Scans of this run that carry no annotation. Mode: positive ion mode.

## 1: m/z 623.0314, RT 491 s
623.0303;78 / 559.0290;5 / 558.0149;32 / 541.0069;10 / 540.0026;100 / 478.9882;5 / 477.9863;41 / 475.9916;24 / 457.9780;7 / 455.9851;21 / 415.9703;14 / 413.9712;19 / 395.9629;5 / 393.9658;24 / 373.9608;7 / 351.9581;10 / 333.9438;5 / 331.9507;13 / 309.9496;4 / 291.9345;6 / 290.9240;6 / 289.9397;7 / 287.9463;5 / 274.9282;4 / 269.9371;6 / 248.9729;4

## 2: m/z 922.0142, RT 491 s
922.0222;100 / 557.3090;5 / 446.7139;7 / 399.2491;10 / 367.2146;7 / 341.9349;5 / 300.8096;6 / 286.9886;6 / 249.1788;6 / 206.8854;7 / 190.0560;5 / 155.0079;6

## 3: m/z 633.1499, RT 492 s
633.1476;100 / 631.4690;3 / 631.4344;3 / 374.0982;2 / 361.0215;6 / 360.0280;3 / 359.0292;3 / 358.0654;9 / 357.0699;19 / 356.0674;15 / 355.0661;8 / 305.0173;4 / 304.0272;2 / 301.0573;16 / 300.0574;6 / 299.0599;8 / 287.0081;8 / 286.0043;6 / 285.0074;9 / 283.0445;4 / 282.0499;3 / 226.0464;5 / 225.0407;14 / 224.0617;7 / 223.0637;15 / 207.0302;3 / 195.1038;3 / 167.0575;3

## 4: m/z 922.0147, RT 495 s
922.0148;100 / 795.5073;5 / 643.3878;6 / 417.2107;5 / 346.7809;5 / 284.8130;17

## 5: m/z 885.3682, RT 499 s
885.3788;39 / 810.3271;6 / 808.3216;9 / 807.3192;18 / 768.2997;12 / 767.2844;30 / 691.1872;6 / 690.2417;6 / 689.2339;16 / 649.1890;9 / 612.1944;6 / 571.1514;7 / 554.9321;7 / 531.1358;9 / 495.1326;7 / 493.0817;8 / 485.3576;6 / 455.1050;10 / 446.7264;6 / 414.2758;10 / 413.2633;12 / 377.0608;9 / 369.1791;6 / 343.1349;7 / 331.2681;9 / 293.1713;6 / 291.1605;7 / 119.0869;100

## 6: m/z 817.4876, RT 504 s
817.4914;100 / 635.5530;5 / 547.8151;5 / 544.2983;11 / 543.2913;8 / 516.2644;9 / 515.2624;22 / 427.2790;7 / 425.2563;4 / 417.3764;5 / 415.0679;4 / 414.2579;6 / 413.2712;14 / 373.2678;6 / 360.3183;6 / 337.9468;5 / 332.2416;6 / 324.8047;5 / 295.1443;5 / 285.0349;4 / 284.8195;7 / 177.1688;6 / 173.0425;5 / 169.0961;4 / 167.0601;6 / 107.0528;4 / 106.0692;4

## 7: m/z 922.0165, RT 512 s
922.0106;100 / 677.9796;7 / 671.3986;5 / 562.6521;5 / 385.7482;6 / 351.0061;5 / 311.1196;7 / 260.8417;8 / 250.1185;6 / 232.9619;5 / 227.2076;5 / 225.1334;7

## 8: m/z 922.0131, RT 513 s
922.0139;100 / 789.9971;6 / 705.5644;5 / 681.4320;5 / 640.3133;6 / 457.3654;5 / 427.2873;13 / 379.0173;5 / 356.1411;6 / 341.0552;7 / 303.9963;7 / 284.8152;6 / 266.1670;5 / 252.8351;5 / 231.1421;6 / 190.9027;5 / 184.0806;6 / 162.8995;5 / 131.0724;5

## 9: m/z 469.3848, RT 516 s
469.3849;100 / 414.6712;2 / 399.7910;3 / 214.9404;2

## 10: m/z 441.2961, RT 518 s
441.2986;100 / 315.1551;43 / 251.0616;7 / 243.0098;6 / 189.0162;15 / 167.0591;5

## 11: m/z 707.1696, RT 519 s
707.1702;100 / 441.2976;2 / 431.0851;2 / 429.0818;2 / 374.0813;2 / 373.0988;2 / 371.1035;2 / 363.0246;2 / 362.0267;3 / 361.0251;6 / 360.0273;4 / 359.0334;4 / 358.0753;3 / 357.0655;7 / 356.0764;3 / 355.0679;8 / 343.0242;2 / 301.0597;3 / 300.0580;5 / 299.0575;5 / 287.0086;2 / 286.0020;2 / 285.0089;3 / 227.0430;2 / 225.0444;4 / 224.0636;2 / 223.0647;6 / 167.0528;4

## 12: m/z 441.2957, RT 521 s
441.2950;100 / 329.1965;2 / 316.1561;8 / 315.1559;20 / 279.1263;3 / 230.0426;2 / 179.1063;2 / 171.0098;3 / 160.1150;2 / 152.0834;2 / 139.0747;2 / 97.0638;2 / 95.0495;2

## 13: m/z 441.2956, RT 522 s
441.2979;100 / 329.1720;3 / 315.1564;11 / 267.0846;3 / 213.2426;3 / 189.0140;4 / 163.0697;3 / 137.0995;3 / 96.0924;3

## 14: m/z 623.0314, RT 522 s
623.0320;83 / 559.0155;6 / 558.0184;36 / 541.0059;11 / 540.0063;100 / 477.9881;46 / 475.9915;23 / 457.9825;6 / 455.9893;24 / 415.9702;16 / 413.9755;18 / 395.9646;5 / 393.9694;24 / 373.9623;4 / 353.9556;9 / 351.9589;10 / 333.9499;4 / 331.9529;15 / 292.9234;5 / 291.9368;6 / 290.9254;4 / 289.9448;6 / 125.9907;4

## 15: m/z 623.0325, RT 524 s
623.0321;83 / 558.0164;33 / 541.0084;11 / 540.0058;100 / 478.9859;5 / 477.9879;36 / 475.9931;25 / 457.9829;8 / 455.9847;25 / 415.9729;20 / 413.9752;15 / 395.9648;5 / 393.9699;20 / 373.9654;4 / 351.9572;8 / 333.9499;5 / 331.9535;11 / 329.9579;4 / 290.9275;6 / 289.9420;7 / 245.9361;4 / 125.9920;4

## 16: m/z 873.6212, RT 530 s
705.4789;5 / 456.3099;29 / 455.3107;100 / 442.2962;24 / 442.2487;6 / 441.2953;81 / 331.1740;4 / 211.1059;4 / 153.1321;4

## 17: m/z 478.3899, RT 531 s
431.3268;4 / 366.1754;7 / 365.1693;24 / 327.1121;5 / 310.1155;4 / 309.1048;43 / 309.0244;5 / 271.0557;7 / 254.0434;18 / 253.0399;100 / 198.0688;4 / 183.0930;4 / 155.0010;4 / 149.0233;33 / 147.1168;10 / 128.0626;6

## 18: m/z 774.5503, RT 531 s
774.5490;100 / 613.5225;3 / 612.4890;3 / 611.3396;2 / 528.5071;2 / 494.3075;2 / 455.3098;6 / 442.2841;2 / 359.1425;2 / 347.2715;2 / 346.2691;5 / 346.2363;3 / 316.1277;2 / 314.9548;2 / 313.2108;2 / 300.1407;2 / 295.1217;2 / 282.8187;2 / 282.1028;2 / 270.0475;2 / 244.0948;2 / 203.0496;2 / 195.0943;2 / 184.0715;6 / 174.0155;2 / 165.1573;2 / 149.0205;2 / 111.1238;2

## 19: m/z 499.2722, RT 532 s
499.2741;100 / 497.3989;19 / 497.2853;2 / 481.2509;1 / 457.3046;4 / 456.3175;13 / 455.3111;27 / 455.0315;1 / 422.3204;2 / 401.2094;1 / 336.8073;2 / 329.1693;2 / 315.1771;1 / 315.1428;2 / 299.0612;2 / 265.0790;1 / 240.2624;2 / 230.0795;1 / 191.1441;1 / 185.1420;1 / 175.0191;3 / 137.0981;2

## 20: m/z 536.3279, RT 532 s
499.2654;6 / 421.2289;11 / 383.1764;7 / 366.1649;19 / 365.1628;99 / 363.1677;4 / 327.1140;6 / 310.1000;17 / 309.1019;100 / 282.2746;13 / 254.0414;14 / 253.0410;93 / 147.1127;9

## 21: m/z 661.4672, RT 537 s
661.4613;100 / 575.4465;8 / 574.4442;24 / 519.5134;7 / 500.4784;12 / 500.4072;10 / 493.2987;8 / 491.3615;7 / 490.3544;10 / 489.3486;18 / 467.3733;16 / 437.2289;10 / 422.2719;9 / 421.2631;38 / 406.2169;8 / 405.2183;27 / 383.2448;10 / 284.8088;7 / 263.2558;8 / 262.2549;17 / 215.1297;7 / 195.0988;25 / 175.1458;7 / 173.1135;13 / 155.1053;9 / 128.0214;8 / 109.1013;11 / 97.1019;9

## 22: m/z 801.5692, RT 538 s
801.5649;100 / 799.2761;2 / 568.0290;3 / 543.2165;2 / 469.3193;3 / 407.2382;2 / 401.2856;2 / 393.1906;3 / 327.2969;3 / 325.1474;2 / 314.2644;3 / 296.9900;3 / 293.1305;3 / 269.8185;3 / 256.2453;2 / 228.1975;5 / 227.1870;2 / 191.0882;3 / 191.0314;2 / 184.0715;3 / 155.0680;3 / 104.1074;4

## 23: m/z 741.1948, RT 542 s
429.0899;6 / 416.0292;7 / 415.0350;19 / 361.0261;8 / 360.0274;14 / 359.0286;59 / 357.0639;5 / 356.0673;5 / 355.0737;13 / 345.9748;7 / 344.9738;18 / 341.0176;10 / 301.0572;14 / 300.0600;26 / 299.0614;100 / 285.0092;10 / 281.0475;14 / 240.0939;8 / 239.0940;36 / 227.0430;4 / 225.0420;24 / 222.0880;4 / 221.0866;6 / 169.0512;6 / 168.0564;9 / 167.0558;32 / 149.0440;20

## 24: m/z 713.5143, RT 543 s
713.5152;100 / 710.5690;3 / 593.3262;2 / 571.4603;2 / 359.1440;3 / 323.1382;2 / 299.2517;2 / 240.0736;2 / 237.1426;2 / 227.1911;2 / 190.9003;5 / 177.1243;2 / 96.9212;3

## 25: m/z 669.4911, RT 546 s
669.4916;100 / 653.9126;8 / 622.0241;12 / 611.9103;5 / 575.2864;5 / 497.3623;4 / 466.2715;5 / 445.0332;6 / 393.9921;7 / 346.9906;4 / 336.9866;6 / 330.2488;6 / 326.2736;5 / 292.2538;6 / 285.8328;4 / 284.8112;4 / 280.2630;7 / 251.2333;8 / 227.2014;6 / 226.0424;6 / 184.8860;6 / 182.8728;5 / 177.1473;5 / 167.0622;5 / 162.9099;8 / 146.0719;4 / 131.0419;5 / 109.1016;4

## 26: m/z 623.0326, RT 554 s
623.0342;84 / 558.0151;39 / 541.0137;12 / 540.0054;100 / 496.0028;4 / 478.9873;6 / 477.9889;45 / 475.9946;21 / 457.9829;8 / 455.9853;22 / 415.9727;17 / 413.9750;21 / 395.9649;5 / 394.9709;4 / 393.9676;25 / 353.9478;5 / 351.9601;12 / 333.9426;4 / 331.9540;14 / 329.9577;5 / 292.9216;5 / 291.9379;5 / 289.9412;8 / 287.9448;4 / 269.9340;4 / 248.9816;4 / 247.9357;5 / 125.9907;4

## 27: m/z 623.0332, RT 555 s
623.0299;82 / 558.0193;30 / 541.0059;13 / 540.0047;100 / 520.0010;4 / 477.9881;38 / 476.9958;4 / 475.9945;25 / 457.9824;7 / 455.9878;23 / 416.9579;5 / 415.9722;16 / 413.9734;15 / 411.9823;5 / 393.9690;26 / 391.9738;5 / 373.9574;5 / 353.9545;5 / 351.9550;9 / 331.9541;10 / 329.9583;5 / 292.9206;4 / 290.9266;5 / 289.9420;9 / 287.9438;5 / 269.9359;6 / 245.9362;5 / 125.9915;6

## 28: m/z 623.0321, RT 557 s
623.0321;95 / 559.0242;4 / 558.0168;37 / 541.0081;13 / 540.0071;100 / 478.9847;6 / 477.9903;41 / 476.9947;5 / 475.9930;26 / 457.9864;8 / 456.9853;4 / 455.9859;27 / 415.9721;17 / 413.9768;14 / 395.9643;5 / 393.9688;27 / 373.9691;5 / 353.9600;5 / 351.9577;11 / 331.9517;15 / 329.9564;5 / 308.9389;4 / 290.9274;7 / 289.9425;8 / 287.9489;8 / 269.9375;6 / 247.9322;6 / 204.9722;5

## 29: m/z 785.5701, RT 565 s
785.5803;100 / 783.1922;9 / 670.9839;5 / 382.2994;5 / 380.9099;6 / 369.0010;6 / 337.1692;6 / 285.0453;6 / 284.8087;9 / 268.1404;6 / 227.2030;7 / 217.0084;6 / 184.0748;8

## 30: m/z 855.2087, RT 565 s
855.2089;100 / 431.0865;8 / 430.0829;4 / 429.0900;4 / 374.0703;3 / 373.0929;6 / 372.1022;7 / 371.0976;5 / 361.0246;8 / 360.0256;9 / 359.0293;8 / 358.0750;4 / 357.0714;14 / 356.0689;20 / 355.0679;28 / 355.0270;3 / 342.0329;3 / 302.0783;4 / 301.0578;6 / 300.0590;11 / 299.0623;12 / 285.0017;5 / 240.0962;3 / 225.0432;5 / 224.0726;3 / 223.0645;7 / 190.9047;9 / 167.0545;4

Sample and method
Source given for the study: Coral
Acquired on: Q Exactive
Data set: Coral Organelles
MassIVE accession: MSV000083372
